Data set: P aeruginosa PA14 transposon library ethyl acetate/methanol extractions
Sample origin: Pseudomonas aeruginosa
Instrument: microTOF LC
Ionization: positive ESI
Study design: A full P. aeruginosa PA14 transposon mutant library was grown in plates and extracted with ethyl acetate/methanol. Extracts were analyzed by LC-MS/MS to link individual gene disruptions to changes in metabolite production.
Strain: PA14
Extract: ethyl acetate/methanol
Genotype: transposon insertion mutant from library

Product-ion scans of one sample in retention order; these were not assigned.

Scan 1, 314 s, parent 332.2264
ProductMz;rel_int
105.0202;9.3
119.0848;20.6
134.0175;12.0
147.0638;8.3
160.9989;8.6
174.0562;9.3
175.0720;9.0
179.1383;8.0
210.0936;10.0
212.2425;11.0
243.1667;16.3
245.0090;10.3
253.2585;10.6
270.1778;9.0
271.1985;37.9
273.2018;11.6
276.1615;17.3
286.2181;59.1
287.2197;13.3
298.1817;16.6
314.2073;100.0
315.2192;23.6

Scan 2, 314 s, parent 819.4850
ProductMz;rel_int
146.9762;10.6
203.0361;9.5
221.0573;6.6
284.1630;9.3
286.1758;6.1
299.0519;5.6
303.1775;5.6
306.7059;9.0
312.1888;5.8
313.2596;6.6
321.1470;20.9
322.1540;7.7
400.2487;8.5
420.2322;6.9
421.2322;100.0
422.2424;6.6
423.2765;6.1
446.1923;7.7
526.1494;8.2
543.1570;5.8
593.3160;6.1
816.5196;5.8

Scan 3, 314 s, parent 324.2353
ProductMz;rel_int
70.9913;9.6
114.0303;9.4
130.0625;7.7
144.0468;11.3
146.0262;25.0
159.0717;9.4
160.0782;11.1
163.0190;6.7
164.0460;6.5
172.0471;21.0
173.0821;17.1
180.0437;11.3
184.0705;14.5
185.0836;29.2
190.0329;40.0
191.0342;8.2
198.0910;26.0
199.1021;30.8
200.1010;11.3
222.0098;7.5
229.1609;8.9
324.2337;100.0

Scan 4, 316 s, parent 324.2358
ProductMz;rel_int
73.0141;5.2
144.0035;6.4
146.0289;17.6
158.0605;8.4
159.0684;21.4
160.0780;10.8
172.0718;24.2
177.0204;6.6
180.0480;5.2
182.0979;5.4
183.0701;13.9
184.0744;30.8
185.0386;5.6
190.0314;17.8
191.0431;5.7
198.0899;57.9
199.0992;56.4
201.1010;9.1
210.0859;5.9
238.1340;5.9
295.0971;6.8
324.2322;100.0

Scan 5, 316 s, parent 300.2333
ProductMz;rel_int
115.0537;3.0
130.0699;2.6
148.0704;2.7
157.0444;2.8
159.0697;14.1
160.0688;7.3
161.0718;4.0
162.0521;2.8
172.0730;20.7
173.0803;9.0
175.0621;4.3
184.0769;30.6
185.0814;13.3
186.0622;6.3
198.0844;4.8
198.9375;2.7
200.0700;3.2
211.1298;2.8
226.1221;2.9
288.3257;3.0
298.2182;57.2
300.2310;100.0

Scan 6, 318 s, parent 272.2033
ProductMz;rel_int
105.0464;2.4
120.0429;2.2
147.0716;2.6
158.8950;2.7
159.0661;39.0
160.0753;7.3
162.0521;3.1
169.0887;2.8
170.0599;3.1
172.0747;12.1
175.0599;13.4
176.0719;3.1
184.0745;36.1
185.0816;14.6
186.0867;11.2
188.0769;2.5
191.1312;3.5
200.1053;2.8
255.1693;3.0
270.1844;29.4
272.2013;100.0

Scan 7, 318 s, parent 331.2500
ProductMz;rel_int
69.0658;13.6
83.0885;6.7
91.0541;35.5
109.1025;10.2
133.0453;12.1
141.1267;8.3
153.1349;5.4
169.1053;9.2
172.0773;19.4
175.0668;6.0
185.7849;6.0
188.0769;10.2
233.0953;9.5
240.2681;100.0
241.2711;18.1
247.1990;8.9
253.0862;8.9
259.1659;11.1
286.2191;7.6
314.1968;11.1
328.2395;7.0

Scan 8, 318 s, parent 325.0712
ProductMz;rel_int
145.0559;7.7
146.0267;19.8
159.0661;40.3
160.0726;25.2
161.0940;6.7
162.0764;8.1
168.0791;6.7
172.0761;100.0
173.0780;14.1
183.0709;17.7
184.0752;49.3
185.0849;48.9
186.0872;18.1
190.0275;11.6
198.0923;99.4
199.0976;17.5
200.1024;9.4
210.0918;7.9
224.1086;10.2
239.1383;7.9
240.1349;7.3
325.0687;7.5

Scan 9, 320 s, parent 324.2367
ProductMz;rel_int
158.0611;1.6
159.0675;19.0
160.0756;10.1
168.0810;2.9
172.0758;53.1
173.0817;10.0
182.0948;1.6
183.0675;6.7
184.0751;27.4
185.0831;14.7
186.0914;8.1
187.0904;1.4
197.0827;1.3
198.0909;33.8
199.0965;7.5
200.1040;1.8
210.0909;4.4
212.1062;2.7
224.1073;3.1
225.1140;1.8
256.1707;1.5
324.2333;100.0

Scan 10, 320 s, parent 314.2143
ProductMz;rel_int
132.0471;8.6
140.1438;8.8
146.0555;15.5
147.0627;10.2
159.0668;44.8
172.0687;14.1
173.0819;9.4
174.0589;11.6
175.0602;98.9
176.0671;23.8
184.0811;9.4
186.0611;8.3
188.0686;53.3
189.0856;11.9
190.0789;13.8
200.0715;14.6
224.1001;9.1
226.0883;9.4
258.1506;7.7
272.2033;13.8
312.2071;25.1
314.2158;100.0

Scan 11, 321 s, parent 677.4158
ProductMz;rel_int
85.0299;8.7
95.0830;17.6
111.0428;19.3
113.0605;7.6
129.0550;21.8
135.1148;25.1
137.1330;50.0
138.1335;9.9
153.1265;100.0
154.1289;24.3
161.1328;53.9
171.0655;14.5
171.1386;94.4
179.1427;65.9
180.1483;9.1
189.1509;14.1
197.1559;17.6
213.0789;7.9
239.0897;27.9
257.1008;13.9
275.1135;17.4
293.1178;19.5

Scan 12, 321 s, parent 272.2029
ProductMz;rel_int
120.0426;3.5
130.0623;3.6
145.0531;3.1
158.0674;3.1
159.0673;20.4
160.0741;3.3
168.0820;4.3
170.0596;2.9
172.0762;22.6
173.0848;5.2
174.0863;4.0
175.0681;3.6
184.0752;19.2
185.0816;18.6
186.0611;2.8
191.9866;2.7
200.0986;3.4
221.1177;3.6
242.1573;3.5
263.0897;3.7
270.1818;35.1
272.2006;100.0

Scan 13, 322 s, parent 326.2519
ProductMz;rel_int
120.0425;0.9
158.0600;2.1
159.0675;16.9
160.0734;4.3
161.0794;1.4
172.0757;42.4
173.0817;13.4
183.0738;2.1
184.0756;13.0
185.0839;6.0
186.0926;3.5
190.0318;3.0
198.0911;12.6
199.0967;2.5
200.1046;1.4
210.0902;1.7
211.0952;0.9
212.1027;1.3
226.1157;1.2
242.1534;1.4
324.2319;36.2
326.2477;100.0

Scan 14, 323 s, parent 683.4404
ProductMz;rel_int
137.1267;3.3
146.0294;2.5
171.1500;3.1
183.0923;3.2
186.0886;2.9
200.1098;2.5
214.1032;2.8
230.0973;2.5
245.1381;2.5
287.1463;2.1
289.1805;2.8
307.1630;3.0
336.1462;2.6
342.2387;2.1
390.1364;2.3
419.2126;2.6
421.2059;2.5
463.2612;2.5
557.3145;2.6
575.2119;2.1
597.3228;2.5
683.4325;100.0

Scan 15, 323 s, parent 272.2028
ProductMz;rel_int
159.0679;46.7
160.0715;8.8
163.0512;2.9
169.0882;2.9
171.0916;4.9
172.0736;20.3
173.0795;2.8
175.0656;12.0
176.0714;3.7
178.0475;3.3
183.0664;3.3
184.0739;31.0
185.0821;20.6
186.0886;2.9
188.0703;3.7
198.0909;8.8
215.1771;4.2
228.1712;4.3
255.1683;3.2
269.3396;2.7
270.1883;47.4
272.1998;100.0

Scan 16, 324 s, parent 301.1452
ProductMz;rel_int
83.0827;12.3
105.0659;12.6
141.0661;11.9
147.0637;12.3
151.0166;17.0
159.0680;100.0
160.0729;19.4
172.0732;39.9
173.0784;11.9
175.0608;15.4
177.0457;10.7
178.0394;12.6
184.0735;30.8
185.0882;21.3
186.0572;23.3
188.0680;11.1
191.0518;17.4
219.1131;10.7
239.2071;11.1
298.2153;33.2
298.3519;12.6
299.2172;12.6

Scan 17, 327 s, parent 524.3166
ProductMz;rel_int
129.0539;14.3
135.1174;15.7
153.1290;23.5
158.9912;10.4
169.0553;9.0
171.1448;9.2
177.0223;7.8
187.0567;13.0
203.0246;8.8
211.1325;38.0
221.0380;8.0
221.1082;8.6
243.2559;8.0
263.0470;12.5
263.1172;19.1
269.1027;9.2
293.1726;8.2
329.1252;12.6
357.1893;56.0
373.2176;17.1
381.2607;100.0
415.2373;15.9

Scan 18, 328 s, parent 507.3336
ProductMz;rel_int
69.0657;2.3
83.0854;4.9
95.0836;7.2
97.0612;8.3
105.0723;2.6
107.0853;4.7
109.1023;2.3
111.1108;7.9
133.1038;2.6
135.1159;25.2
136.1239;4.0
153.1272;100.0
154.1291;13.4
155.0722;2.4
164.1519;2.2
171.1385;43.0
172.1366;7.9
181.1627;5.9
346.7227;2.5
381.1831;3.9
460.1672;2.5
485.2906;2.2

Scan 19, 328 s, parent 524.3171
ProductMz;rel_int
85.0226;17.2
135.1116;13.0
158.9991;10.6
171.1405;39.1
187.0551;11.3
193.1275;10.6
209.0874;18.0
211.1304;93.3
212.0843;13.0
225.0972;10.9
272.1401;10.9
281.1192;12.7
305.1183;12.0
313.1285;13.7
324.8948;11.6
331.1633;15.8
357.1893;66.6
381.2555;100.0
382.2636;12.7
415.2338;14.4
477.9468;11.6
521.3057;11.6

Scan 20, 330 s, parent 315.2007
ProductMz;rel_int
92.0504;12.3
93.0622;7.4
120.0451;34.4
146.0633;9.2
147.0679;10.0
156.0952;7.6
160.1067;7.6
169.0886;7.4
170.0966;100.0
171.0936;9.4
175.0635;75.9
176.0703;17.6
180.0825;8.6
188.0725;36.8
198.0994;10.4
199.0903;9.8
201.0738;8.8
202.0916;9.6
216.1077;10.2
245.1096;21.7
268.2063;9.6
296.1993;11.5

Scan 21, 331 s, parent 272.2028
ProductMz;rel_int
105.0333;3.5
146.0760;3.1
159.0674;34.6
160.0782;4.0
168.0790;4.5
172.0770;21.2
173.0821;4.9
174.0950;3.4
175.0663;9.9
183.0755;2.7
184.0764;37.6
185.0874;15.1
186.0853;9.6
188.0723;4.5
189.0746;3.2
199.0983;3.6
201.1220;3.9
212.1125;2.9
221.1085;3.8
265.1618;3.1
270.1899;41.4
272.2000;100.0

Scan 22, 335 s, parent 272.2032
ProductMz;rel_int
145.0530;2.6
158.0522;3.3
159.0680;22.4
160.0732;4.6
167.0721;3.2
168.0833;2.9
169.0801;2.7
172.0752;15.3
173.0762;4.0
174.0559;3.0
174.1232;2.3
175.0581;8.8
184.0770;22.4
185.0872;8.9
186.0771;2.9
187.0901;4.4
188.0732;5.3
198.0840;5.2
202.0871;4.1
242.1536;2.3
270.1839;20.0
272.2003;100.0

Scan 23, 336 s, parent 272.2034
ProductMz;rel_int
130.0621;8.3
132.0468;8.0
144.0336;7.8
147.0633;8.0
159.0652;86.3
160.0730;8.8
163.0290;10.6
168.0831;16.3
170.0593;7.0
172.0762;43.1
173.0596;10.9
183.0663;7.0
184.0756;33.8
185.0794;50.9
186.0808;14.5
188.0705;13.4
198.0881;10.3
199.0897;7.5
201.1003;7.8
229.1795;7.2
239.1276;8.0
270.1838;100.0

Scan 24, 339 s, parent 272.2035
ProductMz;rel_int
131.0674;4.5
145.0607;5.4
146.0592;10.8
157.0920;5.7
158.0558;5.0
159.0675;53.0
160.0802;5.0
162.0436;5.2
168.0881;6.3
172.0733;17.2
175.0596;25.0
184.0762;39.9
185.0798;17.4
186.0806;8.8
188.0745;9.3
198.0946;18.0
200.1075;7.9
201.0974;6.6
215.1212;7.5
228.1427;5.9
270.1861;41.7
272.2005;100.0

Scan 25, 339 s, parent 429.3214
ProductMz;rel_int
81.0730;8.5
94.0670;10.4
153.0125;7.9
184.0683;8.9
197.0446;10.1
220.2086;8.5
227.1003;7.3
247.1283;11.1
263.1309;8.5
311.2954;100.0
312.2949;37.0
313.2929;17.7
314.8178;17.1
325.1476;8.9
327.0814;7.6
353.3051;9.5
385.1897;13.9
386.1809;7.9
391.0814;7.6
410.3726;7.6
426.2240;8.9
429.3243;44.6

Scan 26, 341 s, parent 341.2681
ProductMz;rel_int
106.0876;45.1
111.0820;49.0
169.0222;51.0
184.0685;68.6
187.0292;58.8
189.0781;100.0
202.0872;47.1
205.0428;52.9
206.0206;68.6
209.0784;45.1
240.2214;56.9
245.0687;70.6
251.0822;41.2
256.2596;43.1
259.1245;70.6
283.0786;60.8
283.2823;49.0
298.2035;37.3
306.2147;62.7
324.2520;58.8
327.1047;39.2
338.2301;43.1

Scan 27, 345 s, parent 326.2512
ProductMz;rel_int
159.0667;33.7
160.0708;5.6
168.0814;5.6
172.0731;15.3
173.0825;2.5
183.0669;1.8
184.0754;27.6
185.0838;12.3
186.0903;9.4
187.0937;1.4
190.0331;2.9
191.0391;1.2
198.0934;6.7
199.0951;1.6
214.1164;3.4
221.1070;2.5
228.1338;1.9
245.1111;1.5
253.1166;1.4
271.1172;1.6
300.9398;1.4
326.2477;100.0

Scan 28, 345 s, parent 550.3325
ProductMz;rel_int
71.0450;6.8
83.0130;5.5
111.0418;5.5
153.1276;7.6
167.1383;6.0
169.0443;13.2
179.1469;9.2
187.0643;7.1
211.1299;48.8
226.1988;5.8
247.0557;7.8
302.2460;7.3
305.1162;8.4
311.0974;5.7
326.2441;9.4
328.2672;12.9
331.1408;6.8
357.1848;100.0
407.2747;62.5
408.2875;7.8
506.4534;5.7
548.3582;7.8

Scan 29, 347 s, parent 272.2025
ProductMz;rel_int
145.0609;4.3
145.9682;5.0
146.0606;3.7
147.0669;5.2
159.0674;57.4
160.0718;9.7
163.0353;3.2
168.0841;5.9
172.0752;37.0
173.0821;3.7
175.0626;10.0
184.0751;42.5
185.0859;20.7
186.0908;7.5
187.0921;4.1
198.1003;5.8
213.1163;3.7
223.1033;3.8
233.0757;4.9
257.1380;4.0
270.1845;48.6
272.2008;100.0

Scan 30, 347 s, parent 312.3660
ProductMz;rel_int
109.1025;4.5
134.0691;3.8
159.0637;4.3
173.0821;3.6
175.0645;20.9
176.0718;4.0
183.0668;3.6
184.0686;3.8
186.0585;7.7
188.0712;12.2
189.0746;5.6
211.0463;5.2
212.0847;4.7
213.0791;3.8
227.0911;4.5
270.1778;5.8
272.2036;15.5
310.2098;4.5
312.3641;100.0

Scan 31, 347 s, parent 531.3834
ProductMz;rel_int
81.0674;5.8
105.0660;4.0
107.0813;6.5
111.0821;3.9
119.0864;3.4
121.1277;3.5
123.0787;4.1
127.0776;4.2
133.1007;6.3
135.1150;12.8
137.1286;6.7
151.1499;3.3
153.1284;18.5
155.1437;13.3
161.1335;22.4
171.1385;14.3
179.1429;11.9
197.1574;3.2
229.1416;4.3
265.2137;4.1
270.1883;6.3
531.3829;100.0

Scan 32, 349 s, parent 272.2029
ProductMz;rel_int
118.1231;3.8
130.0734;5.1
132.0766;5.0
140.1366;4.1
143.0719;6.6
147.0716;5.5
159.0676;51.0
160.0713;15.2
168.0731;9.4
172.0750;44.0
172.1526;5.5
173.0835;6.1
175.0609;23.0
176.0719;5.6
184.0745;33.0
185.0848;23.7
186.0886;14.7
188.0682;8.6
200.1021;6.5
266.1594;3.8
270.1853;67.2
272.1999;100.0

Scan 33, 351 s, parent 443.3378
ProductMz;rel_int
85.0990;68.4
86.0956;52.6
182.1535;43.8
184.0856;36.8
193.1364;50.9
217.1359;63.2
230.1168;63.2
274.1838;63.2
295.3154;50.9
300.2872;45.6
300.9613;35.1
311.2963;100.0
312.1349;40.3
328.0273;61.4
333.1265;47.4
340.3314;64.9
359.2484;59.7
383.2928;57.9
417.2186;38.6
440.4125;64.9
441.3978;36.8

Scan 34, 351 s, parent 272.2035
ProductMz;rel_int
143.0715;3.6
145.0683;5.4
147.0686;7.6
159.0682;57.3
160.0716;22.7
168.0787;12.1
169.0883;3.5
172.0749;34.3
175.0700;4.5
177.0709;4.8
184.0762;29.4
185.0832;21.9
186.0535;8.2
187.0900;3.2
188.0677;5.1
189.0831;3.8
198.0878;5.2
199.0899;5.1
200.1075;3.1
214.1221;4.4
270.1836;27.7
272.2025;100.0

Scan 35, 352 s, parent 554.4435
ProductMz;rel_int
115.0329;9.1
167.0803;12.6
169.1547;10.5
208.1300;8.7
235.1135;9.4
283.2645;65.4
300.2872;9.4
301.0940;10.8
313.1011;9.1
313.2816;11.5
328.1081;9.1
329.2290;10.1
340.3198;100.0
341.3238;31.5
357.1913;9.4
378.2679;8.4
386.3939;8.7
391.2453;8.7
391.3840;12.2
411.2104;21.0
412.2014;9.4
413.2261;22.7

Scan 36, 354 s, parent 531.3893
ProductMz;rel_int
135.1189;64.4
149.1267;37.3
153.1189;67.8
155.0772;67.8
156.0789;45.8
181.1483;47.5
197.1519;39.0
199.1617;61.0
272.2030;40.7
278.0176;40.7
279.1240;52.5
284.1408;40.7
286.1643;33.9
311.3102;33.9
383.8918;33.9
387.3339;50.8
388.0492;39.0
414.2162;40.7
425.2111;52.5
477.2082;100.0
529.2963;39.0

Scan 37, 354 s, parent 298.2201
ProductMz;rel_int
81.0672;5.4
121.0573;9.7
131.9810;4.5
148.0700;5.7
158.0600;5.4
159.0671;23.6
160.0698;13.0
162.0354;4.5
172.0719;19.8
174.0810;4.7
184.0798;4.7
188.0589;8.3
197.0982;4.7
198.1017;4.7
211.0458;5.2
249.1362;6.1
296.1963;14.9
298.2169;100.0

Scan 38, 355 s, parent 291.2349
ProductMz;rel_int
128.0999;7.3
146.0605;5.6
148.0760;6.8
159.0636;5.6
160.0700;5.9
161.0933;12.4
162.0519;7.6
162.1330;5.4
175.0619;32.2
176.0665;8.8
179.1080;84.5
180.1003;8.5
188.0667;8.5
189.0745;6.5
209.1245;8.5
215.1775;6.2
224.1039;9.3
246.1475;5.9
249.2151;7.1
273.1086;8.2
288.1944;56.5
289.2015;100.0

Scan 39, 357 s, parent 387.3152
ProductMz;rel_int
69.0739;11.3
81.0674;20.9
83.0827;21.9
85.0992;11.0
93.0683;10.3
97.0902;32.6
107.0826;34.2
109.0983;11.3
111.1140;39.5
121.0948;14.0
123.1140;28.6
135.1156;47.9
153.1263;49.5
163.1447;100.0
181.1560;52.1
182.1595;12.3
199.1658;14.6
204.1312;12.0
206.1671;12.0
221.9812;12.6
287.1146;11.0
372.3660;16.6

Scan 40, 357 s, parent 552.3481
ProductMz;rel_int
112.9913;8.1
153.1257;13.0
163.1460;14.6
169.0450;12.6
171.1337;6.6
181.1575;17.7
185.0124;7.2
187.0573;8.4
199.1622;16.7
211.1292;44.8
239.1669;18.9
263.0449;12.5
305.1347;8.8
329.1272;11.3
357.1877;57.4
359.1781;7.6
385.2181;19.9
391.1703;8.1
409.1809;9.9
409.2890;100.0
443.2601;7.6
462.2931;14.0

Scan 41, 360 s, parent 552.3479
ProductMz;rel_int
86.0899;24.8
153.1232;44.0
163.1466;46.1
169.0472;71.6
181.1530;23.4
199.1622;19.9
211.1330;100.0
239.1657;24.8
244.1374;18.4
261.9850;19.2
269.1102;24.8
282.2964;24.8
298.3468;18.4
340.1203;19.9
357.1915;82.3
368.3427;19.2
386.1064;20.6
407.2545;19.9
409.2910;80.1
511.1114;22.0
514.3588;31.9
537.3494;21.3

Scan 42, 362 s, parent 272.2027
ProductMz;rel_int
105.0333;2.9
131.0749;2.0
139.1047;2.7
141.1418;2.3
146.0607;3.0
159.0673;48.1
172.0737;13.3
173.0773;2.7
175.0634;4.9
184.0765;25.0
185.0806;17.1
186.0875;7.4
187.0904;2.8
188.0695;5.9
209.1892;2.5
214.1225;3.0
224.0564;3.1
229.2189;2.2
230.2139;2.8
256.1884;2.4
270.1821;26.9
272.2020;100.0

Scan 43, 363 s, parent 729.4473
ProductMz;rel_int
169.0454;17.6
181.1654;7.0
191.0249;6.2
210.1947;6.2
213.1157;6.8
239.1666;21.0
315.1046;76.9
316.1071;22.5
326.2631;7.4
333.1101;15.9
376.3132;6.6
385.2222;12.9
437.3156;78.2
438.3166;16.5
439.3329;7.4
531.2789;29.9
532.2811;8.1
565.2423;8.3
583.3783;33.2
584.3799;8.9
712.2698;6.4
729.4402;100.0

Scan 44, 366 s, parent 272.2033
ProductMz;rel_int
84.0789;3.7
106.0283;3.5
133.0523;2.9
137.0223;4.2
159.0685;32.6
160.0673;3.8
168.0786;7.3
169.0882;2.4
172.0762;21.0
173.0818;6.2
175.0659;4.3
184.0725;20.9
185.0802;22.1
186.0844;8.9
187.1247;3.6
188.0737;3.2
198.0927;2.3
199.0808;2.5
205.0972;4.3
255.0769;2.7
270.1829;41.7
272.2005;100.0

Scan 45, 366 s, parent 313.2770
ProductMz;rel_int
118.0743;21.9
145.0529;21.9
146.0449;33.3
159.0633;29.0
172.0768;24.6
175.0626;86.9
176.0691;60.5
185.0813;22.8
186.0577;32.4
188.0732;36.8
192.0129;29.0
200.0713;22.8
202.0959;21.1
210.0839;19.3
212.1398;22.8
215.0463;19.3
240.0848;26.3
258.1810;29.0
265.0574;23.7
272.1925;27.2
296.3322;100.0
311.1802;23.7

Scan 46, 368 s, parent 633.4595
ProductMz;rel_int
70.0545;8.7
177.0796;5.9
187.1076;5.9
241.1629;6.4
261.1189;9.0
270.1043;7.1
289.0185;8.0
299.2170;6.9
301.0059;9.5
307.0071;5.4
333.9908;6.4
334.1747;5.7
335.0491;5.9
369.2849;8.0
387.0962;8.3
415.2424;7.6
633.4554;100.0

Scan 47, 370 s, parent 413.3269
ProductMz;rel_int
116.0676;10.4
165.1663;5.2
184.1290;9.3
213.1161;7.1
216.1135;6.6
242.2232;7.1
331.2120;9.1
341.1671;7.4
374.3363;6.0
394.3660;6.9
405.7249;11.5
410.3859;5.2
413.3231;100.0

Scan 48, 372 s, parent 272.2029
ProductMz;rel_int
102.0370;2.5
145.0532;3.0
155.0696;2.7
157.1002;2.6
159.0682;32.7
160.0726;3.5
168.0822;4.1
172.0807;13.1
173.0820;8.0
175.0625;14.1
184.0741;20.5
185.0778;10.2
186.0846;5.7
188.0680;5.4
199.0974;3.6
213.0604;3.3
243.9924;2.3
258.1888;5.1
270.1850;34.0
272.1995;100.0

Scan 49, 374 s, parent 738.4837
ProductMz;rel_int
165.1578;7.8
199.1707;15.0
209.1794;9.3
246.1571;9.3
249.2771;12.2
251.0413;13.1
260.1589;9.0
261.1699;19.6
272.0602;11.8
309.2443;8.1
314.3541;10.9
338.2178;9.7
379.2780;100.0
380.2807;51.7
381.2948;9.3
384.1947;27.1
437.2426;8.4
440.8084;8.4
485.2949;10.0
525.8996;9.0
537.4958;9.7
616.4202;8.4

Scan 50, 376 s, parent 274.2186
ProductMz;rel_int
110.0965;5.9
120.0426;3.8
130.0841;5.7
144.0414;6.9
146.0603;5.9
147.0635;4.6
158.0601;5.5
159.0661;37.1
161.0633;7.3
172.0761;15.5
173.0868;5.7
174.0895;3.8
175.0606;9.6
186.0942;7.5
188.1027;4.0
244.1653;6.3
258.1791;14.1
259.2003;14.5
272.1990;100.0

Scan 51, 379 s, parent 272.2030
ProductMz;rel_int
83.0478;4.7
132.0765;2.5
135.1562;3.9
145.1069;4.2
147.1024;4.4
159.0682;43.6
160.0678;4.3
161.0797;3.6
162.0520;2.7
168.0789;4.6
172.0745;20.6
173.0813;3.2
175.0643;9.9
184.0725;22.3
185.0779;12.7
186.0907;11.8
193.0392;4.3
219.0942;2.9
258.1918;3.9
259.1817;1.9
270.1844;29.5
272.1997;100.0

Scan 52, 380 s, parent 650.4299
ProductMz;rel_int
86.0898;69.4
89.0542;95.9
133.0819;77.5
166.0851;100.0
171.1337;67.3
263.1210;53.1
287.0389;44.9
377.2194;51.0
419.2265;57.1
435.7919;59.2
443.3020;49.0
469.0155;42.9
485.3895;40.8
520.3027;59.2
526.2808;38.8
556.4432;40.8
561.3557;67.3
618.4489;40.8
641.4208;46.9
648.4135;42.9

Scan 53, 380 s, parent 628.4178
ProductMz;rel_int
83.0885;47.3
89.0542;100.0
107.0879;44.6
111.1156;39.2
131.0675;44.6
133.0893;56.8
144.0722;58.1
166.0911;40.6
170.0930;41.9
281.1730;35.1
299.1620;48.7
313.3046;51.3
325.2808;36.5
377.2116;35.1
421.2519;43.2
435.2199;43.2
437.2362;44.6
464.2438;52.7
563.7594;36.5
590.5709;51.3
616.0576;56.8
623.0861;47.3

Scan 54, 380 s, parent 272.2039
ProductMz;rel_int
130.0697;2.9
140.8693;3.0
146.0606;3.5
147.0714;3.1
159.0683;27.1
160.0701;4.8
167.0640;3.0
168.0872;3.6
172.0742;9.9
173.0820;6.1
175.0582;4.0
183.0668;5.5
184.0723;17.1
185.0834;13.4
186.0927;4.5
188.0767;3.1
190.0311;3.1
206.1487;3.3
240.1149;2.8
258.1713;3.8
270.1839;30.2
272.2003;100.0

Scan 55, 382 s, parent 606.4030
ProductMz;rel_int
89.0603;2.6
105.0726;1.3
133.0895;2.5
144.0756;1.7
166.0935;2.5
177.1138;2.1
212.0941;2.2
251.0623;1.7
265.1828;1.5
318.1297;1.2
333.1823;2.2
363.1660;1.2
386.2696;1.4
421.3047;1.8
472.3210;1.4
499.3527;1.9
560.4204;1.3
575.3514;1.4
603.4372;2.3
603.8692;1.4
604.4180;1.6
606.3981;100.0

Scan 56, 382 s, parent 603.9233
ProductMz;rel_int
71.0827;55.0
111.1090;60.0
113.1338;55.0
172.1025;53.3
210.1215;100.0
212.1777;53.3
243.1172;45.0
283.1804;45.0
286.1976;61.7
314.3551;48.3
337.0039;48.3
347.1509;46.7
378.2069;36.7
385.2430;35.0
401.2699;43.3
422.2210;63.3
473.3328;40.0
485.3340;36.7
514.6918;41.7
524.2655;41.7
601.4955;55.0
601.7301;43.3

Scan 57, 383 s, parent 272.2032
ProductMz;rel_int
146.0376;25.5
159.0667;100.0
160.0736;31.5
161.0799;15.8
172.0752;60.0
173.0822;25.5
175.0632;17.6
176.0719;14.6
184.0715;67.9
185.0775;41.8
186.0583;21.8
188.0950;10.3
212.1034;14.6
258.1818;36.4
270.1776;60.6

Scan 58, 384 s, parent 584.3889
ProductMz;rel_int
89.0662;36.8
103.0762;39.7
133.0893;45.6
135.1117;51.4
144.0722;50.0
166.0932;100.0
175.0919;72.1
199.1261;50.0
208.0658;44.1
233.0756;54.4
261.1292;45.6
287.1360;72.1
311.2882;38.2
314.2191;42.7
333.1808;51.4
377.2029;38.2
399.2672;48.5
419.2264;47.0
466.2999;50.0
483.1451;39.7
528.2898;54.4
532.4401;52.9

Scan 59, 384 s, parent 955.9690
ProductMz;rel_int
161.1363;9.8
314.1996;9.0
315.1538;8.5
316.2113;8.0
319.2557;16.0
337.0260;18.8
365.1808;9.0
393.0844;17.5
394.0876;7.2
402.9821;7.7
525.1868;26.3
526.1899;17.5
545.3127;7.2
581.2410;100.0
582.2358;24.0
583.2391;11.1
637.3012;88.1
638.3011;22.2
639.3226;7.0
641.3076;9.8
656.2765;7.5
659.2619;7.5

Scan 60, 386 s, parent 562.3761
ProductMz;rel_int
89.0600;33.3
103.0760;40.0
117.0928;73.4
125.1376;34.7
144.0744;100.0
163.1489;46.7
166.0847;42.7
177.1120;38.7
243.1165;37.3
286.1104;40.0
289.1560;45.3
301.1713;44.0
330.1315;37.3
333.1844;58.7
377.2139;42.7
378.2057;32.0
402.2523;34.7
445.2762;34.7
530.1325;41.4
553.4840;37.3
559.3772;42.7
559.8852;57.4
